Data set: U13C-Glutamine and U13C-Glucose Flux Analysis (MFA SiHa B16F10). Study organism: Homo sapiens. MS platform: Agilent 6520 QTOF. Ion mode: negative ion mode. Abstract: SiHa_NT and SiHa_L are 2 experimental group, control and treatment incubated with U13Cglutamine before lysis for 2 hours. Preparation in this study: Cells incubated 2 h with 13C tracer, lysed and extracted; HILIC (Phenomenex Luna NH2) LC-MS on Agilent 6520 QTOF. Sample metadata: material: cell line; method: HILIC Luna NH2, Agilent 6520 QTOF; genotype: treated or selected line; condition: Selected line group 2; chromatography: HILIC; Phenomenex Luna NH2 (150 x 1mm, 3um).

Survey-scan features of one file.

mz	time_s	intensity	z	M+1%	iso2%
417.073	63	1.0e4	-	-	-
435.083	63	4.9e3	-	-	-
286.912	120	4.2e3	-	-	-
325.021	120	3.8e3	1	26	42
473.219	136	8.9e3	-	-	-
186.973	136	5.4e3	-	-	-
343.170	137	9.0e3	1	29	-
205.159	138	6.8e3	-	-	-
178.086	142	4.7e3	-	-	-
445.186	143	1.3e4	1	30	-
599.230	148	5.9e3	-	-	-
165.041	151	1.1e4	1	16	-
641.572	151	4.6e3	1	47	27
551.343	151	3.6e3	-	-	-
239.059	152	1.4e4	1	26	15
313.078	152	1.1e4	1	28	-
465.160	152	3.6e3	1	40	23
405.155	153	1.7e4	1	34	12
59.015	153	1.0e4	1	5	-
211.079	153	7.3e3	-	-	-
285.098	153	5.2e3	1	32	-
331.267	153	4.7e3	1	24	-
441.133	153	4.7e3	1	37	41
93.035	153	3.6e3	-	-	-
233.154	154	9.1e3	1	20	-
271.100	155	1.0e4	1	18	-
265.159	155	4.7e3	-	-	-
264.160	156	2.0e4	-	-	-
996.010	156	1.0e4	-	-	-
391.288	156	9.4e3	1	29	14
966.996	156	8.7e3	1	23	-
966.000	156	5.8e3	-	-	-
500.233	157	5.5e3	1	36	-
554.345	159	9.8e3	1	45	36
580.361	159	9.1e3	1	37	-
583.371	159	5.3e3	1	43	30
582.368	160	5.4e3	-	-	-
557.353	160	4.3e3	-	-	-
736.137	163	4.1e3	1	56	23
388.155	165	4.6e4	1	28	5
666.058	170	6.6e3	1	46	17
283.032	171	4.5e3	-	-	-
215.033	172	7.7e3	-	-	-
245.078	173	4.3e3	-	-	-
367.027	173	4.0e3	-	-	-
248.972	175	7.1e3	-	-	-
865.502	178	1.6e4	1	53	-
733.549	178	1.0e4	1	51	-
421.226	180	7.4e4	1	23	8
868.516	180	6.4e3	1	67	-
760.568	183	9.5e3	-	-	-
735.541	183	4.3e3	1	48	-
307.194	183	3.6e3	-	-	-
759.565	186	2.0e4	-	-	-
465.303	187	4.2e4	1	31	11
293.179	187	7.7e3	1	16	-
524.278	190	7.2e3	1	33	-
823.536	190	4.0e3	1	71	-
819.518	191	1.8e4	1	54	-
464.313	192	5.7e3	-	-	-
500.278	193	1.6e4	1	32	-
265.147	193	1.4e4	1	16	-
478.294	193	7.0e3	1	40	-
526.293	193	6.8e3	1	55	-
822.530	193	6.5e3	-	-	-
436.283	193	6.1e3	-	-	-
825.541	193	3.8e3	1	58	40
498.262	193	3.7e3	1	46	-
339.199	194	9.7e3	-	-	-
747.563	194	8.7e3	-	-	-
492.345	194	7.3e3	-	-	-
480.308	195	6.0e3	-	-	-
325.184	196	2.5e4	1	21	8
373.125	198	9.5e4	-	-	-
289.050	198	1.3e4	-	-	-
369.120	198	5.3e3	-	-	-
283.030	198	4.5e3	-	-	-
311.168	199	2.2e4	1	20	9
223.050	201	1.7e4	-	-	-
367.104	201	1.1e4	-	-	-
372.127	202	2.9e4	-	-	-
374.137	202	1.4e4	-	-	-
221.052	203	5.0e4	-	-	-
297.153	203	8.6e3	1	24	-
559.208	203	7.8e3	-	-	-
288.052	207	3.7e3	-	-	-
209.083	209	4.4e3	-	-	-
761.580	210	5.2e4	1	48	29
687.543	210	6.3e3	1	49	-
345.130	210	3.9e3	-	-	-
616.470	211	7.7e3	1	41	-
765.581	213	3.8e3	-	-	-
371.148	213	3.7e3	-	-	-
719.486	214	6.5e3	1	50	-
207.136	214	3.7e3	-	-	-
327.233	215	1.3e4	-	-	-
745.502	215	6.0e3	1	52	-
513.316	215	5.9e3	-	-	-
514.315	219	9.2e3	1	37	16
329.245	220	4.8e3	-	-	-
328.233	221	8.1e3	-	-	-
283.264	222	2.0e5	-	-	-
469.346	222	2.5e4	1	22	-
832.653	223	1.1e4	1	50	-
241.073	224	5.9e3	-	-	-
303.232	224	5.3e3	1	26	-
301.215	224	4.2e3	-	-	-
281.248	225	5.6e4	1	21	-
284.267	225	3.9e4	1	17	2
241.072	225	6.1e3	1	21	-
467.328	226	9.9e3	1	39	-
279.232	226	7.4e3	1	23	-
212.088	227	4.8e3	-	-	-
187.006	228	1.8e4	1	10	-
267.233	228	3.9e3	-	-	-
351.220	229	6.1e3	-	-	-
255.233	230	2.6e5	1	17	3
227.099	230	4.3e3	-	-	-
753.537	232	2.7e4	-	-	-
752.534	232	1.4e4	-	-	-
777.552	232	9.1e3	-	-	-
441.315	233	2.4e4	1	18	7
758.554	233	6.2e3	-	-	-
241.217	233	5.5e3	-	-	-
760.558	233	3.9e3	-	-	-
773.533	234	2.1e4	1	52	-
721.501	234	1.2e4	1	47	-
283.163	234	1.1e4	1	19	-
747.517	235	4.4e4	1	47	25
776.552	235	1.9e4	-	-	-
253.217	235	1.5e4	-	-	-
778.555	235	5.0e3	-	-	-
750.527	236	4.3e4	1	49	-
754.540	236	1.5e4	1	68	57
779.554	236	9.4e3	1	42	24
297.244	236	7.5e3	-	-	-
757.550	236	7.2e3	-	-	-
724.509	236	3.8e3	-	-	-
131.090	237	5.3e4	1	10	-
759.556	237	5.4e3	-	-	-
317.173	241	3.6e4	1	34	-
130.087	242	7.4e5	-	-	-
227.201	242	8.8e3	1	20	14
110.045	243	5.2e3	-	-	-
157.036	245	5.5e3	1	14	-
316.170	246	4.8e5	-	-	-
379.145	246	2.1e5	-	-	-
378.146	246	7.3e4	-	-	-
315.167	246	2.8e4	-	-	-
381.158	246	2.0e4	-	-	-
312.165	246	6.6e3	-	-	-
118.041	247	4.2e4	-	-	-
375.140	247	3.2e4	1	11	-
181.071	247	2.8e4	-	-	-
705.508	247	5.0e3	1	46	-
564.229	248	9.8e3	-	-	-
762.527	248	5.5e3	-	-	-
311.155	249	5.7e3	-	-	-
380.158	250	9.3e3	-	-	-
484.238	250	6.4e3	-	-	-
154.062	250	6.4e3	-	-	-
565.228	251	2.2e4	-	-	-
377.146	251	9.1e3	-	-	-
243.063	251	7.4e3	-	-	-
304.052	251	4.3e3	-	-	-
105.038	252	1.5e4	-	-	-
92.035	253	7.3e4	-	-	-
61.021	253	3.1e4	-	-	-
167.065	253	2.6e4	-	-	-
187.090	253	1.7e4	-	-	-
857.518	253	1.4e4	1	58	-
74.024	253	1.3e4	-	-	-
89.041	253	1.1e4	-	-	-
136.051	253	8.5e3	-	-	-
123.048	254	3.7e4	-	-	-
883.534	254	2.0e4	1	66	-
185.076	255	2.4e5	-	-	-
269.211	255	1.0e4	-	-	-
184.072	256	1.4e4	-	-	-
310.150	257	3.6e4	-	-	-
149.054	257	1.6e4	-	-	-
430.220	257	6.8e3	1	20	13
342.159	257	5.3e3	-	-	-
869.556	258	6.0e3	1	58	-
860.531	259	8.2e3	-	-	-
859.532	259	6.9e3	-	-	-
302.155	260	2.4e5	-	-	-
833.519	260	4.6e3	1	67	-
912.567	260	4.5e3	1	62	-
293.175	261	6.4e3	-	-	-
909.550	261	6.0e3	-	-	-
100.031	261	5.6e3	-	-	-
304.161	261	5.5e3	-	-	-
720.496	263	1.5e4	-	-	-
303.158	264	1.5e4	-	-	-
301.151	264	1.4e4	-	-	-
244.137	264	7.3e3	1	23	7
367.070	264	5.5e3	-	-	-
269.147	265	1.0e4	-	-	-
88.041	265	5.8e3	-	-	-
199.170	267	4.2e3	-	-	-
285.107	268	4.6e3	-	-	-
911.565	271	5.5e3	-	-	-
271.101	277	1.0e4	-	-	-
885.550	278	5.1e4	1	56	-
888.562	278	1.4e4	-	-	-
891.574	278	3.8e3	-	-	-
255.132	282	1.0e4	-	-	-
116.072	283	5.1e5	1	7	-
778.558	283	4.5e3	-	-	-
775.548	284	7.1e3	-	-	-
470.227	285	7.0e3	-	-	-
296.134	286	4.6e4	1	15	-
889.566	288	8.3e3	1	56	-
840.563	289	3.7e3	1	62	-
405.152	290	1.4e4	-	-	-
328.144	290	5.1e3	-	-	-
253.123	291	7.4e3	-	-	-
171.138	291	5.9e3	-	-	-
465.173	292	4.7e3	-	-	-
835.534	293	9.6e3	1	59	32
861.549	293	8.6e3	1	56	-
838.544	293	6.6e3	1	49	-
303.138	294	9.8e3	-	-	-
349.151	294	6.4e3	-	-	-
406.155	294	5.0e3	-	-	-
350.155	295	9.7e4	-	-	-
157.123	295	2.5e4	-	-	-
887.560	295	1.9e4	-	-	-
351.152	295	1.3e4	1	30	-
790.556	295	4.5e3	1	55	46
317.134	296	4.0e3	-	-	-
373.167	297	9.0e3	-	-	-
864.564	297	5.7e3	-	-	-
518.227	298	8.6e3	-	-	-
376.150	301	5.6e3	1	33	-
164.071	302	5.3e5	1	10	1
746.512	302	1.2e4	-	-	-
315.140	302	5.8e3	-	-	-
192.049	304	5.8e3	-	-	-
335.119	304	3.8e3	-	-	-
147.045	305	2.9e4	-	-	-
334.128	305	1.6e4	-	-	-
816.574	305	4.0e3	-	-	-
389.164	307	2.2e4	-	-	-
344.134	308	5.3e4	1	19	-
373.134	308	1.3e4	-	-	-
390.158	308	8.0e3	-	-	-
764.524	308	6.7e3	1	55	-
129.055	309	8.4e4	-	-	-
494.194	309	4.4e3	1	42	-
310.139	311	5.4e3	-	-	-
283.030	312	4.2e3	-	-	-
143.107	312	4.1e3	-	-	-
225.065	312	3.8e3	-	-	-
866.580	312	3.8e3	-	-	-
171.103	313	8.2e3	1	14	-
493.195	314	1.8e4	-	-	-
323.106	314	1.4e4	1	21	8
421.174	314	9.3e3	1	25	-
498.288	314	6.9e3	1	37	-
772.528	314	4.9e3	1	65	-
557.238	315	4.0e3	-	-	-
383.145	316	2.6e4	-	-	-
229.134	316	1.3e4	1	17	-
367.106	316	1.0e4	-	-	-
487.175	316	7.3e3	1	27	-
203.082	317	1.5e5	1	14	2
215.032	317	8.3e3	-	-	-
366.114	317	5.7e3	-	-	-
310.133	317	4.9e3	-	-	-
307.112	318	1.8e5	1	18	8
148.043	318	6.8e4	-	-	-
460.184	318	1.1e4	-	-	-
387.167	318	5.5e3	-	-	-
343.089	319	8.7e3	-	-	-
333.095	319	6.4e3	-	-	-
384.149	319	5.7e3	-	-	-
615.230	320	1.8e4	1	39	-
328.108	322	1.8e4	-	-	-
310.128	323	4.4e3	-	-	-
150.040	326	3.8e3	-	-	-
240.080	332	4.7e3	-	-	-
345.125	334	4.4e3	-	-	-
161.045	335	1.1e4	-	-	-
61.989	335	9.2e3	-	-	-
179.056	336	1.9e5	1	7	-
723.515	337	7.9e3	1	33	29
863.565	337	7.0e3	-	-	-
371.112	338	6.2e3	-	-	-
239.076	339	4.3e4	-	-	-
359.119	342	8.0e3	-	-	-
239.022	342	4.7e3	-	-	-
722.512	343	1.7e4	-	-	-
370.107	344	2.8e4	-	-	-
221.014	344	8.8e3	1	17	-
245.095	346	3.6e3	-	-	-
201.038	347	4.3e3	-	-	-
114.056	350	9.5e3	-	-	-
748.528	354	1.3e4	-	-	-
115.043	355	5.0e3	-	-	-
749.529	358	7.0e3	-	-	-
852.608	361	4.3e3	1	56	-
599.317	374	4.4e3	-	-	-
248.971	380	8.0e3	-	-	-
441.133	386	3.8e3	-	-	-
391.123	388	3.8e3	-	-	-
389.126	389	9.4e3	-	-	-
371.059	392	1.5e4	-	-	-
319.126	393	9.7e3	-	-	-
221.051	393	5.7e3	-	-	-
316.116	396	3.1e4	-	-	-
318.100	396	8.8e3	-	-	-
165.056	397	5.0e3	1	19	-
172.957	400	1.9e4	-	-	-
242.079	400	1.8e4	-	-	-
130.053	400	7.5e3	-	-	-
171.006	401	1.0e4	-	-	-
792.571	401	4.2e3	-	-	-
317.121	402	4.7e3	-	-	-
245.090	403	5.5e3	-	-	-
353.148	404	8.6e3	-	-	-
154.946	405	1.2e4	-	-	-
823.594	408	3.8e3	-	-	-
352.082	409	5.9e3	-	-	-
572.480	412	4.9e3	1	40	-
818.591	419	1.7e4	1	53	43
821.595	419	8.5e3	-	-	-
822.599	430	4.9e3	-	-	-
160.042	430	3.9e3	-	-	-
193.062	431	4.5e3	-	-	-
437.168	432	1.8e4	1	22	-
534.222	432	6.2e3	-	-	-
440.178	433	5.4e3	-	-	-
834.528	434	9.5e3	1	53	-
366.148	435	5.7e3	-	-	-
285.098	436	6.0e3	-	-	-
766.537	439	6.9e3	-	-	-
192.065	440	2.1e4	-	-	-
406.155	440	5.1e3	-	-	-
176.039	448	1.4e4	-	-	-
202.047	448	7.7e3	-	-	-
381.108	455	4.5e3	-	-	-
478.161	457	3.8e3	-	-	-
262.068	457	3.8e3	-	-	-
844.605	459	4.3e3	-	-	-
742.538	465	3.6e3	-	-	-
180.065	466	3.5e5	1	10	1
146.026	466	5.1e3	-	-	-
383.120	467	9.7e3	-	-	-
810.529	467	3.8e3	1	63	-
327.061	468	9.8e3	-	-	-
836.543	469	1.4e4	1	58	-
163.038	470	9.3e3	-	-	-
392.137	471	5.3e3	-	-	-
417.074	476	4.5e3	-	-	-
787.531	477	7.6e3	-	-	-
761.516	478	6.9e3	1	35	-
125.005	479	5.1e3	-	-	-
812.543	479	4.7e3	1	57	-
838.554	479	3.9e3	-	-	-
124.005	480	1.2e5	-	-	-
786.527	480	1.5e4	-	-	-
321.104	482	4.1e3	1	22	-
760.512	483	1.3e4	-	-	-
126.002	483	6.3e3	-	-	-
178.048	484	2.1e4	-	-	-
166.016	484	6.7e3	-	-	-
271.001	485	6.2e3	1	10	16
265.145	491	3.7e3	-	-	-
176.033	498	3.7e3	-	-	-
750.542	525	4.1e3	-	-	-
118.048	538	1.0e5	-	-	-
441.130	540	1.1e4	1	37	-
74.023	543	1.3e4	-	-	-
247.039	544	2.2e4	-	-	-
325.028	544	7.0e3	1	24	-
443.129	544	6.1e3	1	31	-
780.565	545	6.5e3	1	52	-
249.035	547	9.3e3	-	-	-
345.088	553	5.9e3	-	-	-
219.076	554	9.3e3	-	-	-
216.065	554	7.4e3	-	-	-
274.049	558	4.7e3	1	27	-
175.085	559	4.0e3	-	-	-
223.048	562	9.5e3	-	-	-
389.122	562	4.0e3	1	32	-
174.086	563	3.6e4	-	-	-
221.050	563	2.6e4	-	-	-
145.060	566	6.3e3	-	-	-
131.080	568	2.5e4	-	-	-
788.543	569	3.1e4	-	-	-
215.032	572	6.9e3	-	-	-
789.547	573	1.5e4	1	36	-
261.054	580	6.8e3	-	-	-
367.241	580	5.5e3	-	-	-
208.933	585	6.2e3	-	-	-
332.915	586	3.9e3	-	-	-
258.919	588	1.5e4	-	-	-
198.952	589	3.6e3	-	-	-
